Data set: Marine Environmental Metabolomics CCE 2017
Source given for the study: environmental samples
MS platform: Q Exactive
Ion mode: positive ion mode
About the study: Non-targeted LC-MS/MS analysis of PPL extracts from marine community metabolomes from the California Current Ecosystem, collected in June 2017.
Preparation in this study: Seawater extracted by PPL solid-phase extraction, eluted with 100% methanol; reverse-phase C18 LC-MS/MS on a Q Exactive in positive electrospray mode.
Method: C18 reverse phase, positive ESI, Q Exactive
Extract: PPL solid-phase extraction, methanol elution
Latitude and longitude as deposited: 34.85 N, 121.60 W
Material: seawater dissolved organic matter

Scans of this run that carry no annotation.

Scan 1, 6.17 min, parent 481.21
95.0492 : 56
107.0857 : 51
109.0652 : 77
119.0856 : 50
121.0648 : 65
123.0805 : 62
133.1013 : 49
137.0963 : 52
145.1013 : 56
151.0754 : 52
161.0959 : 52
173.0959 : 50
189.0912 : 53
201.0911 : 56
229.1226 : 49
239.1061 : 48
241.1226 : 51
281.1176 : 49
283.1328 : 55
297.1118 : 60
297.1476 : 59
325.1444 : 59
329.1386 : 58
339.1224 : 48
343.1531 : 54
357.1703 : 55
371.1493 : 59
385.1276 : 50
385.1649 : 54
399.1785 : 53
403.1377 : 50
403.1774 : 56
417.1922 : 59
445.1825 : 49
447.3470 : 100
463.1960 : 54

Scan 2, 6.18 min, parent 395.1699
157.1011 : 27
159.1169 : 22
171.1168 : 25
173.0961 : 22
183.1168 : 23
185.1324 : 21
187.1118 : 25
197.0963 : 21
201.0906 : 27
211.1117 : 28
213.1275 : 20
215.1066 : 25
229.0868 : 21
229.1225 : 36
239.1076 : 24
243.1378 : 27
253.1223 : 26
257.1172 : 38
271.0967 : 21
271.1326 : 51
285.1120 : 27
285.1483 : 34
289.1431 : 26
297.1853 : 20
299.1276 : 38
303.1226 : 26
313.1427 : 33
317.1383 : 48
331.1541 : 50
335.1502 : 22
345.1337 : 27
349.1655 : 33
359.1490 : 39
363.1440 : 29
377.1598 : 63
395.1697 : 100

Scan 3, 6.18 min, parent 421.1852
119.0856 : 20
171.1176 : 20
173.0956 : 23
183.1168 : 20
195.1169 : 21
197.0962 : 20
213.0911 : 19
225.1272 : 22
237.1271 : 25
241.1224 : 25
255.1003 : 21
255.1376 : 26
269.1164 : 21
269.1534 : 28
283.1326 : 24
287.1278 : 21
297.1117 : 21
297.1479 : 35
311.1276 : 23
311.1645 : 26
315.1225 : 21
315.1591 : 36
325.1435 : 35
329.1372 : 23
329.1758 : 22
339.1595 : 27
343.1213 : 30
343.1533 : 37
357.1326 : 25
357.1702 : 45
375.1848 : 29
385.1653 : 35
389.1682 : 29
403.1361 : 25
403.1789 : 48
421.1903 : 100

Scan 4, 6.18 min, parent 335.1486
145.1012 : 14
157.1015 : 20
159.1169 : 18
171.1167 : 21
173.0962 : 14
173.1326 : 15
175.1121 : 13
183.1166 : 18
185.1326 : 12
187.1112 : 21
197.0960 : 12
197.1320 : 14
199.1115 : 12
201.1275 : 21
211.1112 : 20
213.1266 : 15
215.1071 : 24
225.1280 : 14
227.1432 : 14
229.1223 : 39
243.1375 : 39
245.1537 : 16
257.1169 : 28
257.1530 : 15
261.1484 : 18
271.1327 : 38
271.1688 : 31
275.1281 : 27
289.1432 : 57
289.1793 : 15
299.1276 : 17
299.1638 : 16
303.1278 : 12
317.1382 : 50
317.1747 : 29
335.1483 : 100

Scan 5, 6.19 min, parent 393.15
157.1014 : 10
171.1170 : 12
173.0960 : 12
183.1167 : 12
189.0912 : 10
199.1117 : 13
211.1122 : 10
213.1268 : 11
215.1067 : 10
223.1124 : 12
227.1067 : 16
227.1429 : 10
241.1222 : 13
255.1018 : 15
255.1385 : 14
269.1176 : 19
269.1508 : 13
271.1320 : 10
283.1330 : 16
287.1278 : 15
297.1121 : 12
297.1443 : 13
301.1435 : 15
311.1633 : 10
315.1223 : 21
315.1593 : 14
329.1382 : 17
329.1750 : 18
333.1324 : 12
347.1500 : 15
347.1806 : 12
357.1718 : 15
361.1289 : 16
375.1433 : 26
375.1821 : 20
393.1530 : 100

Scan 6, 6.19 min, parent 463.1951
95.0493 : 48
95.0855 : 43
105.0699 : 44
107.0856 : 49
109.0648 : 62
111.0440 : 47
119.0856 : 45
123.0802 : 49
139.0753 : 41
145.1012 : 46
157.1012 : 45
159.0807 : 54
161.0964 : 45
173.0964 : 48
187.1115 : 50
199.1119 : 54
211.1127 : 44
265.1219 : 41
279.1374 : 76
293.1172 : 47
293.1534 : 42
307.1324 : 60
311.1273 : 54
321.1483 : 49
325.1426 : 68
339.1585 : 61
353.1754 : 54
367.1543 : 48
381.1689 : 48
385.1669 : 69
399.1809 : 58
427.1762 : 48
431.1331 : 65
431.1779 : 60
445.1904 : 100
447.3481 : 78

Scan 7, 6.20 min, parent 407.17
109.0648 : 10
119.0855 : 11
157.1013 : 13
161.0967 : 11
173.0968 : 12
183.1170 : 11
213.1281 : 14
223.1120 : 11
225.1278 : 11
227.1068 : 12
237.1281 : 11
241.1220 : 18
255.1379 : 18
269.1171 : 15
269.1536 : 13
283.1322 : 18
287.1280 : 13
297.1120 : 11
297.1480 : 16
301.1430 : 19
311.1271 : 18
315.1228 : 12
315.1585 : 15
325.1431 : 12
329.1389 : 28
343.1543 : 25
343.1917 : 12
347.1497 : 13
357.1338 : 11
361.1650 : 19
371.1458 : 20
371.1901 : 12
375.1463 : 15
389.1564 : 33
389.2075 : 14
407.1691 : 100

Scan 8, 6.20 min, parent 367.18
117.0911 : 46
119.0856 : 40
145.1014 : 43
157.1015 : 44
159.1168 : 43
171.1166 : 42
173.0964 : 50
185.0961 : 41
187.1118 : 55
191.1064 : 41
201.0907 : 52
201.1271 : 42
215.1069 : 51
219.1022 : 40
229.0866 : 44
229.1222 : 54
243.1017 : 58
243.1374 : 73
247.1324 : 42
257.1528 : 50
261.1109 : 48
261.1482 : 49
271.1316 : 72
275.1268 : 41
285.1471 : 57
289.1053 : 65
289.1417 : 62
303.1210 : 47
303.1573 : 98
317.1006 : 41
317.1345 : 40
321.1680 : 49
331.1516 : 61
332.1864 : 55
335.1108 : 45
349.1633 : 100

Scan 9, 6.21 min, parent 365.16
119.0855 : 20
157.1014 : 24
171.1168 : 30
173.0960 : 24
185.0964 : 26
185.1319 : 21
187.1117 : 23
189.0910 : 19
199.1117 : 33
203.1067 : 23
213.1275 : 29
217.1224 : 27
227.1066 : 37
227.1427 : 19
231.1380 : 22
241.1224 : 40
243.1377 : 20
245.1171 : 34
255.1373 : 28
259.1324 : 35
269.1169 : 26
273.1125 : 22
273.1487 : 30
283.1329 : 21
287.1276 : 46
301.1432 : 52
301.1793 : 22
305.1391 : 32
315.1224 : 26
319.1541 : 37
329.1380 : 40
329.1753 : 28
333.1357 : 25
347.1496 : 61
347.1859 : 30
365.1596 : 100

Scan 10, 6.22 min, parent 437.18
123.0805 : 51
157.1008 : 44
185.0964 : 49
187.1116 : 49
189.0905 : 43
199.1120 : 44
211.1118 : 49
215.1075 : 44
225.1283 : 48
229.1223 : 43
253.1227 : 45
257.1182 : 45
267.1377 : 48
271.1328 : 54
281.1166 : 48
285.1120 : 63
285.1487 : 52
295.1319 : 60
299.1274 : 70
313.1430 : 84
317.1385 : 48
327.1224 : 52
327.1589 : 60
331.1539 : 61
341.1384 : 92
345.1712 : 44
355.1543 : 56
359.1491 : 72
373.1646 : 86
377.1617 : 58
387.1410 : 49
391.1752 : 55
401.1519 : 52
401.1974 : 46
405.1577 : 64
419.1682 : 100

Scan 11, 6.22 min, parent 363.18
107.0855 : 24
157.1011 : 25
169.1012 : 23
171.1165 : 27
183.1167 : 32
192.1017 : 31
197.0968 : 23
197.1324 : 28
211.1125 : 29
211.1476 : 23
213.1270 : 24
215.1069 : 32
229.1223 : 36
241.1220 : 27
243.0999 : 28
243.1375 : 34
253.1590 : 24
257.1172 : 33
257.1536 : 36
271.1331 : 34
271.1693 : 51
281.1534 : 31
285.1122 : 35
285.1480 : 37
289.1435 : 23
299.1275 : 32
299.1637 : 67
303.1223 : 29
303.1592 : 23
317.1386 : 28
317.1748 : 57
327.1591 : 55
331.1190 : 23
345.1337 : 47
345.1703 : 83
363.1816 : 100

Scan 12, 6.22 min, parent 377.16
109.0648 : 10
157.1013 : 12
171.1172 : 12
173.0963 : 12
183.1167 : 14
185.1330 : 11
197.1326 : 12
199.1127 : 11
211.1123 : 16
211.1479 : 10
215.1063 : 11
225.1276 : 15
229.1223 : 17
239.1077 : 14
243.1012 : 11
243.1382 : 14
253.1228 : 14
257.1166 : 12
257.1539 : 11
267.1379 : 14
271.1330 : 21
281.1170 : 13
285.1128 : 11
285.1483 : 16
295.1328 : 10
299.1279 : 18
313.1432 : 27
313.1797 : 14
317.1396 : 16
331.1538 : 27
341.1405 : 18
341.1758 : 15
345.1352 : 13
359.1487 : 34
359.1868 : 18
377.1593 : 100

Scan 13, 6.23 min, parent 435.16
119.0855 : 8
147.0802 : 8
183.1167 : 8
185.0965 : 8
209.1332 : 9
211.1117 : 9
225.1286 : 9
227.1071 : 8
241.1223 : 9
251.1064 : 8
255.1380 : 8
267.1375 : 9
269.1168 : 11
269.1535 : 9
283.1322 : 10
283.1680 : 8
293.1523 : 8
297.1115 : 9
297.1480 : 11
311.1312 : 8
311.1598 : 9
315.1220 : 8
329.1385 : 8
339.1590 : 11
353.1752 : 9
357.1301 : 10
357.1751 : 8
371.1478 : 11
371.1876 : 12
375.1430 : 8
389.1585 : 8
399.1829 : 14
403.1364 : 10
417.1459 : 20
417.2038 : 9
435.1630 : 100

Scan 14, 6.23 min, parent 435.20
95.0858 : 46
119.0857 : 45
173.0962 : 46
189.0908 : 42
199.1121 : 52
211.1130 : 45
227.1067 : 43
229.1222 : 49
241.1237 : 47
255.1009 : 40
255.1373 : 42
267.1375 : 42
269.1173 : 41
279.1374 : 42
283.1314 : 49
293.1532 : 50
297.1474 : 61
311.1267 : 61
311.1631 : 58
315.1225 : 41
325.1435 : 54
329.1384 : 56
339.1260 : 49
339.1582 : 48
343.1541 : 47
353.1748 : 48
357.1328 : 70
371.1450 : 48
371.1903 : 63
375.1435 : 57
389.1967 : 43
399.1838 : 52
403.1338 : 53
403.1805 : 42
417.1448 : 100
417.2033 : 63

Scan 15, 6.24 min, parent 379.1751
145.1016 : 25
157.1013 : 33
159.0805 : 26
171.1166 : 27
173.0960 : 26
183.1164 : 27
185.0963 : 26
187.1118 : 27
199.1117 : 33
213.0915 : 32
213.1275 : 35
215.1069 : 26
227.1075 : 35
229.1224 : 27
241.1225 : 39
255.1018 : 34
255.1381 : 50
259.1314 : 29
269.1173 : 28
269.1508 : 28
273.1122 : 33
273.1487 : 42
283.1323 : 34
287.1278 : 30
297.1479 : 36
301.1431 : 52
315.1587 : 69
319.1550 : 31
329.1387 : 30
333.1322 : 29
333.1700 : 46
343.1547 : 54
347.1494 : 30
361.1266 : 37
361.1653 : 68
379.1762 : 100

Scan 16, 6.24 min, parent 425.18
83.0491 : 51
109.0648 : 59
119.0859 : 57
157.1013 : 56
171.1168 : 67
173.0952 : 55
177.0916 : 53
187.1110 : 63
199.1118 : 61
203.1071 : 53
213.1279 : 51
227.1073 : 67
229.1225 : 58
231.1019 : 61
241.1223 : 99
245.1170 : 59
255.1385 : 61
269.1173 : 74
283.1330 : 85
287.1276 : 100
297.1117 : 63
301.1080 : 56
301.1428 : 94
311.1271 : 57
315.1224 : 77
315.1585 : 64
329.1385 : 98
333.1327 : 53
343.1553 : 62
347.1499 : 99
361.1681 : 74
365.1219 : 68
375.1444 : 83
389.1589 : 74
393.1569 : 54
407.1707 : 80

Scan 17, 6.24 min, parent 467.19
83.0493 : 61
95.0856 : 51
107.0856 : 54
109.0650 : 61
119.0855 : 69
123.0805 : 59
133.1014 : 59
135.0806 : 52
151.0755 : 52
159.0810 : 52
173.0963 : 56
189.0914 : 50
203.1066 : 50
215.1070 : 62
239.1078 : 67
241.1220 : 61
243.1015 : 51
265.1228 : 50
269.1169 : 63
279.1378 : 55
283.1329 : 80
297.1469 : 60
311.1271 : 63
325.1437 : 72
329.1386 : 61
339.1210 : 52
343.1174 : 49
343.1542 : 74
371.1494 : 100
375.1452 : 62
389.1616 : 76
403.1796 : 66
417.1561 : 75
431.1620 : 66
447.3464 : 70
449.1822 : 99

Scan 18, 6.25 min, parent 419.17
105.0698 : 6
109.0648 : 6
135.0804 : 7
169.1015 : 6
171.1169 : 7
173.0966 : 6
183.1172 : 6
185.0960 : 6
201.0910 : 7
211.1117 : 8
215.1072 : 6
227.1075 : 6
239.1431 : 6
253.1220 : 11
267.1380 : 6
281.1166 : 6
285.1123 : 6
295.1327 : 10
299.1278 : 8
309.1477 : 10
313.1429 : 9
323.1282 : 7
327.1572 : 9
337.1807 : 7
341.1367 : 9
355.1544 : 13
355.1914 : 7
357.1692 : 6
359.1499 : 9
373.1626 : 12
383.1426 : 8
383.1859 : 6
387.1451 : 10
401.1585 : 19
401.2002 : 7
419.1693 : 100

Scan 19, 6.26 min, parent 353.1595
119.0857 : 36
133.1010 : 38
145.1014 : 41
157.1011 : 35
159.0804 : 38
159.1167 : 46
171.1168 : 42
173.0959 : 52
175.1115 : 34
185.1326 : 37
187.1116 : 60
201.0911 : 43
201.1274 : 43
203.1066 : 34
205.1222 : 36
215.1071 : 62
219.1015 : 46
229.1225 : 81
233.1171 : 50
243.1016 : 37
243.1378 : 58
247.1331 : 66
257.1175 : 58
261.1124 : 44
261.1478 : 36
271.1322 : 46
275.1275 : 95
289.1433 : 86
293.1380 : 53
303.1222 : 45
307.1535 : 78
317.1381 : 58
317.1750 : 35
321.1332 : 42
335.1486 : 100
353.1591 : 95

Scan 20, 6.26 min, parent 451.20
107.0855 : 28
109.0646 : 43
121.0650 : 27
123.0804 : 28
159.0807 : 32
173.0961 : 30
185.0963 : 27
201.0908 : 27
227.1069 : 33
229.1230 : 30
239.1064 : 27
241.1227 : 27
253.1222 : 44
267.1382 : 30
269.1179 : 27
271.1328 : 29
285.1116 : 31
285.1481 : 27
295.1314 : 32
299.1281 : 27
313.1428 : 31
327.1226 : 31
327.1598 : 28
337.1436 : 27
341.1395 : 34
355.1549 : 39
369.1691 : 29
373.1658 : 38
387.1855 : 39
415.1743 : 40
419.1333 : 38
419.1824 : 40
433.1449 : 30
433.1926 : 42
447.3478 : 54
451.2032 : 100

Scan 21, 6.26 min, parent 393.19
157.1011 : 40
171.1170 : 49
183.1168 : 44
185.0959 : 41
185.1322 : 40
187.1115 : 37
199.1121 : 43
213.0910 : 43
227.1070 : 55
227.1425 : 41
231.1012 : 37
241.1230 : 60
245.1162 : 40
255.1019 : 44
255.1382 : 50
269.1180 : 71
269.1507 : 54
273.1146 : 38
283.1323 : 47
287.1277 : 76
297.1116 : 38
297.1478 : 36
301.1434 : 61
311.1637 : 47
315.1227 : 72
315.1591 : 64
329.1385 : 62
329.1751 : 72
333.1342 : 47
347.1476 : 59
347.1862 : 41
357.1698 : 59
361.1284 : 61
375.1403 : 100
375.1839 : 53
393.1916 : 66

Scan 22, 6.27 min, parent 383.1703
133.1011 : 38
145.1013 : 43
157.1014 : 45
161.0965 : 42
171.1168 : 64
173.0965 : 50
175.1120 : 50
185.0964 : 39
187.1117 : 44
189.0911 : 46
199.1117 : 54
201.0908 : 38
203.1067 : 60
213.1277 : 50
217.0857 : 44
217.1218 : 65
227.1069 : 64
231.1012 : 56
231.1383 : 60
241.1224 : 52
245.1170 : 67
259.0950 : 40
259.1332 : 95
269.1177 : 37
273.1124 : 68
273.1454 : 54
277.1437 : 44
287.1277 : 90
291.1229 : 39
301.1431 : 56
305.1377 : 100
319.1540 : 67
323.1489 : 42
333.1335 : 47
347.1494 : 55
365.1605 : 75

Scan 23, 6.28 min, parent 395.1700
147.0801 : 20
157.1013 : 22
173.0965 : 21
183.1167 : 24
185.0965 : 24
187.1120 : 25
189.0912 : 21
197.0964 : 22
203.1065 : 21
211.1123 : 24
215.1071 : 31
225.1273 : 26
229.0852 : 20
229.1221 : 36
243.1015 : 29
243.1377 : 21
253.1236 : 20
257.1168 : 38
271.1324 : 37
275.1278 : 21
285.1120 : 26
285.1485 : 32
289.1431 : 28
299.1276 : 45
303.1226 : 30
303.1587 : 24
313.1423 : 26
317.1385 : 59
331.1539 : 50
335.1490 : 27
345.1337 : 26
349.1651 : 29
359.1490 : 46
363.1462 : 33
377.1600 : 60
395.1699 : 100

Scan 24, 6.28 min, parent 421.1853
159.0804 : 14
171.1167 : 14
195.1173 : 14
197.0964 : 14
197.1323 : 14
209.1329 : 15
211.1117 : 22
215.1071 : 14
223.1130 : 14
225.1279 : 15
227.1078 : 17
237.1280 : 16
241.1230 : 17
255.1012 : 15
255.1384 : 20
265.1221 : 16
269.1176 : 19
279.1377 : 14
283.1321 : 15
297.1483 : 28
311.1635 : 16
315.1587 : 17
325.1430 : 21
329.1383 : 14
329.1754 : 16
339.1597 : 17
343.1548 : 23
357.1699 : 23
371.1525 : 14
375.1824 : 20
385.1640 : 21
389.1136 : 15
389.1654 : 19
403.1257 : 16
403.1765 : 36
421.1885 : 100

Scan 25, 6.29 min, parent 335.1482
143.0855 : 16
145.1015 : 21
157.1012 : 21
159.1170 : 24
161.0963 : 17
169.1004 : 15
171.1170 : 25
173.0964 : 26
175.1124 : 15
183.1168 : 19
185.1327 : 19
187.1118 : 25
197.0957 : 15
197.1323 : 16
201.0910 : 20
201.1274 : 24
211.1119 : 21
213.1277 : 18
215.1071 : 25
225.1272 : 15
229.1226 : 36
239.1067 : 15
243.1007 : 18
243.1378 : 34
257.1169 : 30
257.1529 : 16
271.1330 : 31
271.1687 : 24
275.1282 : 27
289.1434 : 39
289.1791 : 21
299.1274 : 21
299.1639 : 27
317.1384 : 47
317.1748 : 38
335.1482 : 100

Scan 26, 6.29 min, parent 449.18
107.0857 : 41
109.0648 : 45
119.0855 : 44
131.0856 : 36
147.0805 : 41
157.1012 : 48
159.1170 : 36
161.0963 : 46
173.0966 : 61
189.0913 : 36
201.0910 : 41
213.1278 : 41
215.1081 : 36
225.1279 : 42
241.1230 : 37
255.1386 : 36
267.1384 : 41
283.1324 : 37
297.1119 : 38
297.1483 : 43
311.1276 : 59
325.1435 : 63
339.1588 : 45
353.1376 : 53
353.1758 : 36
357.1705 : 41
371.1475 : 63
385.1648 : 65
389.1595 : 46
399.1441 : 38
403.1761 : 45
413.1589 : 42
413.1996 : 39
417.1570 : 72
431.1653 : 100
447.3453 : 73

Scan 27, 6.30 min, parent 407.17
119.0856 : 12
135.0805 : 12
157.1016 : 12
161.0958 : 11
171.1170 : 12
185.0963 : 12
195.1171 : 12
213.1277 : 11
215.1070 : 11
225.1281 : 11
229.1214 : 11
241.1217 : 16
255.1019 : 11
255.1383 : 16
265.1215 : 11
269.1172 : 17
269.1505 : 15
283.1327 : 23
297.1485 : 15
301.1431 : 16
311.1273 : 13
315.1225 : 12
315.1586 : 19
325.1434 : 13
329.1388 : 21
343.1545 : 22
343.1918 : 11
347.1505 : 14
357.1342 : 14
361.1653 : 23
371.1466 : 12
371.1877 : 13
375.1460 : 19
389.1563 : 33
389.1985 : 13
407.1693 : 100

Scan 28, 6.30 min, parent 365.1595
157.1012 : 25
159.0802 : 17
159.1169 : 26
171.1168 : 24
173.0964 : 21
185.1325 : 17
187.1119 : 18
199.1115 : 24
203.1066 : 20
213.0918 : 19
213.1271 : 26
217.1224 : 20
227.1069 : 29
229.1221 : 16
241.1226 : 32
245.1170 : 29
255.1372 : 25
259.1325 : 31
269.1174 : 22
273.1125 : 20
273.1479 : 24
283.1329 : 21
283.1690 : 21
287.1276 : 44
287.1638 : 21
301.1428 : 51
301.1794 : 23
305.1380 : 30
315.1228 : 21
319.1541 : 35
329.1383 : 26
329.1751 : 22
333.1340 : 19
347.1495 : 45
347.1866 : 39
365.1593 : 100

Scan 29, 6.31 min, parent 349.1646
107.0856 : 17
143.0852 : 17
145.1015 : 27
157.1012 : 24
159.1170 : 20
171.1168 : 26
173.0958 : 17
183.1168 : 23
185.0953 : 19
187.1121 : 21
197.0965 : 17
197.1326 : 31
199.1113 : 22
201.1281 : 17
211.1121 : 22
215.1073 : 27
225.1281 : 34
229.0858 : 18
229.1227 : 37
239.1433 : 19
243.1012 : 21
243.1377 : 40
257.1162 : 20
257.1537 : 31
267.1376 : 22
271.1325 : 35
285.1485 : 43
289.1073 : 20
289.1438 : 35
303.1221 : 17
303.1586 : 55
313.1431 : 31
317.1422 : 17
331.1541 : 71
331.1913 : 27
349.1657 : 100

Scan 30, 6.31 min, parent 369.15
119.0854 : 45
145.1015 : 43
157.1014 : 46
159.1171 : 63
161.0961 : 44
173.0963 : 53
185.0963 : 55
187.1112 : 62
189.0914 : 49
199.1119 : 56
203.1071 : 71
205.1226 : 43
213.0917 : 60
217.0858 : 65
217.1215 : 60
227.1071 : 46
231.1016 : 100
231.1374 : 49
245.1171 : 97
249.1109 : 43
259.0954 : 50
259.1325 : 50
263.1271 : 55
273.1116 : 71
277.1083 : 44
277.1407 : 44
287.1271 : 46
291.1223 : 80
305.1379 : 70
309.1327 : 49
319.1175 : 62
323.1457 : 44
333.1341 : 47
333.1644 : 41
337.1253 : 54
351.1431 : 73
